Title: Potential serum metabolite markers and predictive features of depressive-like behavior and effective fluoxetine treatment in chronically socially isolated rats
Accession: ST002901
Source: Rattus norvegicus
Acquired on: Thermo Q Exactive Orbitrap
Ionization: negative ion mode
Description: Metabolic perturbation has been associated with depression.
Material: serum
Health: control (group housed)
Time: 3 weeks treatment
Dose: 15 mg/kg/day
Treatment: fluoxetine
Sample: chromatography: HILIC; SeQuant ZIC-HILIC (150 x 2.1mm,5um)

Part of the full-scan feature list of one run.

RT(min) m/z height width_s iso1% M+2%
19.66 92.0381 9.4e3 50 - -
19.72 118.9054 2.7e5 40 - -
19.72 86.0002 1.5e5 16 - -
19.72 122.0261 1.3e5 595 - -
19.72 73.9707 8.4e4 239 - -
19.72 248.9606 4.2e4 235 - -
19.72 178.9783 2.1e4 468 - -
19.72 384.9352 1.5e4 63 - -
19.72 306.9189 1.1e4 66 - -
19.72 224.0781 8.5e3 59 - -
19.72 164.0476 8.3e3 242 - -
19.72 123.0101 7.9e3 189 - -
19.77 178.9212 1.0e5 479 - -
19.77 163.0411 9.2e3 182 - -
19.77 108.0468 8.9e3 86 - -
19.94 146.9398 3.8e5 102 - -
19.94 102.9499 9.6e4 571 - -
19.94 123.0294 1.1e4 129 - -
19.94 181.9314 1.0e4 59 - -
19.99 61.9882 4.3e5 23 - -
19.99 86.0002 1.4e5 83 - -
19.99 129.0206 2.5e4 59 - -
19.99 208.9540 1.4e4 76 - -
20.05 130.9668 2.0e4 26 - -
20.05 166.9252 1.4e4 43 - -
20.05 182.9467 1.2e4 33 - -
20.10 172.8686 5.7e4 59 - -
20.10 440.8888 1.4e4 23 - -
20.10 434.8717 9.1e3 26 - -
20.10 422.9447 8.7e3 56 - -
20.10 177.9531 8.1e3 40 - -
20.16 75.0090 3.8e5 59 - -
20.16 218.9827 2.1e5 46 - -
20.16 126.8823 1.1e5 79 - -
20.16 304.9140 1.1e5 23 7 -
20.16 178.9498 8.9e4 36 - -
20.16 170.8718 7.9e4 79 - -
20.16 320.8863 6.1e4 40 - -
20.16 348.9403 3.4e4 30 - -
20.16 372.9014 2.1e4 33 - -
